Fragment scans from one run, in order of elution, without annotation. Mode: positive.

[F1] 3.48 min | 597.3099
peak m/z Height
1 597.3087 100
2 337.1023 14
3 595.3235 9
4 181.0451 8

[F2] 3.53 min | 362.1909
peak m/z Height
1 362.1879 100
2 163.0747 38

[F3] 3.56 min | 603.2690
peak m/z Height
1 415.1637 100
2 245.0695 44
3 227.0588 40
4 263.0801 29
5 416.1675 21
6 246.0719 5
7 228.0628 4
8 264.0843 3

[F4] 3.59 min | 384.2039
peak m/z Height
1 384.2057 100
2 381.6932 8
3 153.0521 8
4 245.0665 8

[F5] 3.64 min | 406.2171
peak m/z Height
1 406.2153 100
2 149.0617 5

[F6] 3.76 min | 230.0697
peak m/z Height
1 160.9906 100
2 105.0332 77
3 179.0013 72
4 197.0109 45
5 149.0592 20
6 215.0222 17
7 147.9835 15
8 165.9941 13
9 77.0385 12
10 145.0174 11
11 116.9999 8
12 180.0051 6
13 184.0063 6
14 163.0260 5
15 198.0176 4
16 161.9951 4

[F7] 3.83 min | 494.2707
peak m/z Height
1 494.2695 100
2 491.2560 4
3 491.7627 3
4 492.2726 2

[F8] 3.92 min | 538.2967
peak m/z Height
1 538.2944 100
2 536.2964 4

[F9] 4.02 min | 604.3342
peak m/z Height
1 604.3358 100
2 337.1061 3
3 249.0459 2

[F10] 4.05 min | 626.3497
peak m/z Height
1 623.0324 100
2 626.3489 29
3 624.0316 24
4 541.0068 9
5 622.0294 5
6 542.0142 5
7 540.0046 4
8 478.9878 4
9 559.0165 4

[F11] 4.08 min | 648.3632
peak m/z Height
1 337.1062 100
2 648.3604 83
3 338.1020 7
4 365.1407 7
5 335.1933 5

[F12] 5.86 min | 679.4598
peak m/z Height
1 679.4620 100
2 365.1385 15
3 311.1286 10
4 337.1052 6
5 444.0694 4
6 338.1195 4

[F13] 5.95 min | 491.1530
peak m/z Height
1 149.0591 100
2 334.0956 95
3 105.0331 70
4 475.1070 59
5 371.0793 25
6 160.9906 19
7 476.1098 18
8 179.0011 14
9 249.0435 12
10 150.0623 12
11 197.0117 11
12 267.0543 11
13 335.0981 11
14 389.0890 8
15 285.0632 6
16 345.0638 6
17 327.0547 6
18 215.0220 5

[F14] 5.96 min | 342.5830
peak m/z Height
1 105.0331 100
2 149.0590 88
3 283.0244 17
4 220.9887 16
5 150.0613 12
6 106.0369 12
7 178.9998 11
8 194.9724 10
9 265.0123 10
10 182.9716 9
11 340.2551 9
12 204.9694 9
13 160.9904 8
14 212.9837 8
15 238.9993 8
16 267.0198 7
17 163.0764 6
18 108.9742 6

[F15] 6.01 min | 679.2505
peak m/z Height
1 365.1350 100
2 337.1042 65
3 366.1380 23
4 677.4392 17
5 338.1042 12
6 339.1086 7
7 367.1439 5

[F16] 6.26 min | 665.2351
peak m/z Height
1 351.1198 100
2 337.1045 85
3 352.1209 20
4 338.1031 13
5 353.1299 6
6 663.4222 5
7 622.0239 5

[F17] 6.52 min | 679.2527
peak m/z Height
1 337.1059 100
2 365.1357 66
3 338.1064 19
4 366.1416 14
5 676.8996 10
6 146.0976 5
7 676.3951 5
8 677.3988 4

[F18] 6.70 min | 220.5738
peak m/z Height
1 105.0339 100
2 160.9914 62
3 179.0023 50
4 197.0140 32
5 215.0238 12
6 117.0026 8
7 77.0386 8
8 165.9934 7
9 147.9838 7
10 161.9956 6
11 106.0390 6
12 163.0750 5
13 184.0057 5

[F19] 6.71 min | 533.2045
peak m/z Height
1 163.0758 100
2 503.1411 99
3 105.0336 95
4 362.1293 53
5 399.1161 45
6 381.1047 43
7 504.1425 33
8 160.9928 21
9 301.1113 20
10 521.1495 17
11 179.0015 16
12 400.1177 12
13 382.1087 11
14 164.0778 10
15 197.0121 9
16 301.0413 9
17 106.0364 9
18 319.0488 8

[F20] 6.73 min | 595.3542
peak m/z Height
1 595.3521 100
2 593.3468 9
3 593.6814 7
4 133.0858 4
5 89.0598 3
6 407.2094 2
7 121.0658 2
8 177.1136 2
9 144.0778 1
10 166.0904 1
11 291.2360 1
12 451.2352 1
13 124.0816 1
14 495.2631 1
15 165.0898 1
16 331.1742 1
17 592.4201 1
18 221.1405 1

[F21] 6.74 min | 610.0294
peak m/z Height
1 610.0261 100
2 607.4353 7
3 606.4281 7
4 566.0018 5
5 566.3419 4
6 343.2256 3
7 608.0278 3
8 566.6711 3
9 608.3641 3
10 89.0593 3
11 133.0839 2
12 371.1665 2
13 507.3032 2
14 315.1848 2
15 309.1838 2
16 581.0091 2
17 571.3265 2
18 608.4420 2

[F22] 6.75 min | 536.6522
peak m/z Height
1 536.6497 100
2 534.6445 14
3 534.9791 10
4 133.0864 7
5 534.3439 7
6 534.8431 6
7 89.0598 6
8 121.0645 5
9 407.2058 4
10 247.2097 3
11 419.2283 3
12 177.1127 3
13 233.0745 2
14 165.0931 2
15 102.0662 2
16 451.2374 2
17 243.1204 2
18 271.1508 2

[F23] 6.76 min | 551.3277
peak m/z Height
1 551.3258 100
2 549.3202 15
3 549.6524 10
4 133.0858 4
5 177.1135 3
6 89.0601 3
7 451.2292 3
8 121.0661 3
9 233.0699 2
10 407.2065 2
11 102.0673 2
12 147.0812 2
13 277.1024 2
14 243.1223 2
15 184.0727 2
16 144.0782 2
17 495.2625 1
18 166.0927 1

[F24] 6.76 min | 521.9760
peak m/z Height
1 521.9730 100
2 519.9686 20
3 520.3080 12
4 121.0647 5
5 133.0882 5
6 519.3796 4
7 407.2074 3
8 177.1105 3
9 89.0582 3
10 451.2390 3
11 199.0975 3
12 495.2574 2
13 287.1501 2
14 363.1813 2
15 165.0921 2
16 353.1969 2
17 375.2023 2
18 419.2335 2

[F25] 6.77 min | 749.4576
peak m/z Height
1 749.4544 100
2 133.0868 3
3 89.0601 2
4 247.2087 1
5 746.4485 1
6 177.1140 1
7 746.9434 1
8 291.2350 1
9 121.0655 1
10 102.0682 1
11 166.0909 1
12 747.4680 1
13 407.2068 1
14 144.0772 1

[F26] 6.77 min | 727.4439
peak m/z Height
1 727.4411 100
2 133.0867 3
3 247.2071 2
4 177.1141 2
5 89.0606 1
6 291.2355 1
7 724.4338 1
8 121.0658 1
9 724.9349 1
10 102.0680 1
11 144.0791 1
12 155.0990 1
13 407.2045 1
14 124.0807 1
15 166.0907 1

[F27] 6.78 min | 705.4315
peak m/z Height
1 705.4298 100
2 133.0866 2
3 89.0606 2
4 365.1404 1
5 247.2090 1
6 291.2356 1
7 702.4201 1
8 702.9221 1
9 177.1143 1
10 124.0810 1
11 121.0658 1
12 102.0671 1
13 407.2066 1

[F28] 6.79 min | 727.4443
peak m/z Height
1 727.4431 100
2 133.0877 2
3 177.1136 1
4 724.4312 1
5 89.0606 1
6 724.9389 1
7 247.2088 1
8 291.2346 1
9 725.4465 1

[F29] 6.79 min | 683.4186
peak m/z Height
1 683.4164 100
2 133.0869 2
3 177.1143 2
4 89.0604 1
5 680.4097 1
6 247.2076 1
7 291.2351 1
8 680.9092 1
9 121.0654 1
10 124.0827 1

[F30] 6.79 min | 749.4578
peak m/z Height
1 749.4573 100
2 133.0875 2
3 683.4206 2
4 177.1138 2
5 683.9185 1
6 247.2098 1
7 89.0586 1
8 291.2316 1
9 746.4584 1
10 691.4020 1
11 407.2048 1
12 121.0648 1
13 144.0789 1
14 705.4228 1
15 451.2343 1
16 657.4511 1
17 746.9501 1
18 315.1836 1

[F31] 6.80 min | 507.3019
peak m/z Height
1 507.3022 100
2 505.2950 30
3 131.0504 21
4 133.0860 15
5 341.1429 13
6 297.1147 10
7 315.1274 9
8 89.0614 8
9 319.1964 7
10 233.0723 7
11 277.0993 7
12 337.2092 7
13 467.1697 6
14 451.2332 5

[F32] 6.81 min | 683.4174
peak m/z Height
1 683.4161 100
2 133.0869 1
3 680.9071 1
4 89.0599 1
5 680.4080 1
6 247.2084 1
7 177.1144 1
8 121.0652 1
9 291.2338 1

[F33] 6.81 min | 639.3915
peak m/z Height
1 639.3896 100
2 133.0870 2
3 636.3796 1
4 89.0605 1
5 247.2075 1
6 636.8813 1
7 177.1141 1
8 596.3351 1
9 343.2240 1
10 121.0668 1
11 637.3858 1
12 124.0815 1
13 291.2324 1

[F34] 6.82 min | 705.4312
peak m/z Height
1 705.4299 100
2 639.3883 2
3 365.1376 2
4 133.0875 2
5 639.8939 2
6 702.4158 1
7 177.1128 1
8 89.0615 1
9 702.9292 1
10 247.2087 1
11 647.3718 1
12 166.0921 1
13 121.0638 1
14 451.2332 1
15 703.4122 1
16 529.2927 1
17 661.9062 1
18 366.1455 1

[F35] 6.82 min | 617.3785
peak m/z Height
1 617.3762 100
2 540.0125 5
3 133.0878 2
4 477.9948 2
5 558.0237 2
6 614.3691 2
7 614.8674 2
8 247.2090 1
9 89.0603 1
10 615.3659 1
11 121.0648 1
12 475.9986 1
13 393.9747 1
14 177.1131 1
15 331.9588 1
16 147.0815 1
17 291.2384 1
18 413.9803 1

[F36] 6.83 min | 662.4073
peak m/z Height
1 662.4051 100
2 133.0873 4
3 247.2090 3
4 177.1138 3
5 291.2352 2
6 658.8940 2
7 659.4035 2
8 660.8831 2
9 89.0609 2
10 121.0651 2

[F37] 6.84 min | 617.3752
peak m/z Height
1 617.3732 100
2 540.0121 6
3 477.9939 3
4 337.1075 2
5 614.3688 2
6 558.0215 2
7 455.9898 2
8 475.9977 2
9 133.0863 1
10 393.9734 1
11 415.9778 1
12 413.9793 1
13 177.1134 1
14 614.8632 1
15 247.2077 1
16 89.0601 1
17 331.9553 1
18 615.3703 1

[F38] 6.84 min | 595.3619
peak m/z Height
1 595.3605 100
2 133.0870 2
3 592.3518 2
4 89.0599 1
5 592.8510 1
6 121.0650 1
7 247.2085 1
8 177.1151 1
9 552.8109 1

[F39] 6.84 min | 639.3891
peak m/z Height
1 639.3875 100
2 636.3823 2
3 365.1366 2
4 636.8835 1
5 133.0877 1
6 247.2059 1
7 102.0684 1
8 89.0590 1
9 573.3507 1
10 177.1105 1
11 291.2357 1
12 637.3746 1
13 243.1290 1
14 619.3524 1
15 407.2037 1

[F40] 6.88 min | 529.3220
peak m/z Height
1 529.3210 100
2 526.3130 4
3 133.0874 2
4 89.0606 2
5 473.3443 2
6 527.3058 2
7 526.9777 1
8 247.2081 1
9 451.2402 1
10 526.8124 1
11 233.0734 1

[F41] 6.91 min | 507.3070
peak m/z Height
1 507.3045 100
2 504.3050 6
3 505.3146 5
4 504.8100 4

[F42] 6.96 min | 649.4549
peak m/z Height
1 649.4557 100
2 646.3934 8
3 646.8983 7
4 647.4014 5
5 337.1059 4
6 647.9003 1
7 338.1155 1
8 385.1848 1
9 89.0594 1

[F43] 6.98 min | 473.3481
peak m/z Height
1 473.3480 100
2 472.2954 1
3 473.2405 1

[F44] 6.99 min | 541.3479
peak m/z Height
1 541.3494 100
2 538.3387 4
3 539.3030 2
4 133.0860 2
5 539.3494 2
6 415.1860 2
7 433.1991 2
8 177.1114 1

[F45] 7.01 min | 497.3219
peak m/z Height
1 497.3215 100
2 494.3143 3
3 89.0594 3
4 415.1916 3
5 495.3262 2
6 494.8099 2
7 433.1911 2
8 379.1651 2
9 397.1768 1
10 385.1805 1
11 124.0856 1
12 133.0866 1
13 134.0899 1

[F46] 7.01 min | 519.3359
peak m/z Height
1 517.3749 100
2 519.3345 96

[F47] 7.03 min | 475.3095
peak m/z Height
1 473.3470 100
2 475.3077 74
3 472.2981 6

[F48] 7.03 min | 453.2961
peak m/z Height
1 453.2946 100
2 385.1822 5
3 89.0593 5
4 450.7880 4
5 133.0861 4
6 450.2825 3
7 386.1877 2
8 371.2104 2
9 335.1932 2

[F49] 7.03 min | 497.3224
peak m/z Height
1 497.3208 100
2 494.8078 3
3 415.1798 3
4 397.1684 2
5 495.3172 2
6 494.3098 2
7 379.1639 2
8 133.0868 2
9 385.1845 1
10 433.1955 1
11 472.7923 1
12 495.2276 1
13 89.0588 1

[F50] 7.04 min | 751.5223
peak m/z Height
1 751.5220 100

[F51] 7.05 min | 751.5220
peak m/z Height
1 751.5222 100

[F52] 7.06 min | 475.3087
peak m/z Height
1 475.3076 100
2 473.3468 30
3 472.2987 4
4 472.8097 2
5 133.0845 2
6 146.0933 1

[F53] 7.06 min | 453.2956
peak m/z Height
1 453.2950 100
2 450.7829 4
3 450.2915 3
4 133.0864 3
5 385.1775 2
6 171.0426 2
7 251.0692 1

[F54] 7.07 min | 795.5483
peak m/z Height
1 795.5486 100
2 795.3813 1

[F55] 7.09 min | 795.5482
peak m/z Height
1 795.5487 100

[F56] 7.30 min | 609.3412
peak m/z Height
1 609.3414 100
2 607.3246 15

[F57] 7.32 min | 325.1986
peak m/z Height
1 325.1982 100
2 269.1341 11
3 80.9471 2

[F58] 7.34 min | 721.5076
peak m/z Height
1 721.5068 100
2 445.2350 3
3 446.2386 1
4 719.4862 1
5 343.2216 1
6 719.4494 1

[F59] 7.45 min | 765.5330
peak m/z Height
1 765.5352 100
2 763.4603 2

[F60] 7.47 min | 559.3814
peak m/z Height
1 559.3826 100
2 557.2167 12
3 435.1808 3
4 487.3627 3

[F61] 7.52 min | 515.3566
peak m/z Height
1 515.3545 100
2 236.9574 11
3 293.0200 7
4 218.9434 7

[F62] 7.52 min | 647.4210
peak m/z Height
1 337.1065 100
2 585.4046 30
3 644.0295 29

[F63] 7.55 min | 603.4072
peak m/z Height
1 603.4094 100
2 163.0742 11
3 601.4170 5

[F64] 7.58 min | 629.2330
peak m/z Height
1 629.2358 100
2 261.1086 34
3 409.1248 26
4 410.1267 10
5 262.1114 10
6 507.2007 8
7 287.0875 4

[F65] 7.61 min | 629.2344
peak m/z Height
1 629.2350 100
2 409.1247 40
3 261.1102 36
4 410.1283 12
5 507.1975 11
6 189.0058 6
7 262.1121 5
8 411.1286 4
9 287.0894 4
10 626.3832 3

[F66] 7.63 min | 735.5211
peak m/z Height
1 735.5250 100
2 616.4249 8
3 615.4299 5
4 689.3491 4
5 732.4869 4

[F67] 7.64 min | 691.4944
peak m/z Height
1 691.4951 100
2 689.4031 5
3 688.4813 4
4 631.4154 3

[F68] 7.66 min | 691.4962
peak m/z Height
1 691.4964 100
2 689.4474 3
3 233.0766 3

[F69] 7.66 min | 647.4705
peak m/z Height
1 647.4697 100
2 337.1054 7
3 338.1084 3

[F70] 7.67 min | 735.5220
peak m/z Height
1 735.5231 100
2 733.9551 3

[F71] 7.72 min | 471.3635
peak m/z Height
1 471.3651 100
2 453.3356 23
3 454.3387 10
4 383.3320 7
5 425.3508 7
6 455.3413 5
7 367.2968 5
8 194.9397 4
9 426.3483 4
10 435.3255 4

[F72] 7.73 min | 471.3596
peak m/z Height
1 471.3651 100
2 453.3358 28
3 383.3315 11
4 425.3403 10
5 454.3440 8
6 384.3397 4
7 245.1922 3
8 426.3434 3

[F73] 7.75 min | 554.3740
peak m/z Height
1 554.3727 100

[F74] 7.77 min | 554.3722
peak m/z Height
1 554.3698 100
2 517.3281 13
3 128.9538 6
4 518.3389 6
5 216.9263 6

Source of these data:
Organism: Homo sapiens
Mass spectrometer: maXis
Study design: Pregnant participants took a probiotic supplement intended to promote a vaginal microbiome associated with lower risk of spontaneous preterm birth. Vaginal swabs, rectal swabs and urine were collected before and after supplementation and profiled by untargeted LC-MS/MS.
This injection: treatment: before probiotic supplement; material: rectal swab; method: C18 RP-UHPLC, positive, Bruker maXis Impact; clinical group: pregnant
Title: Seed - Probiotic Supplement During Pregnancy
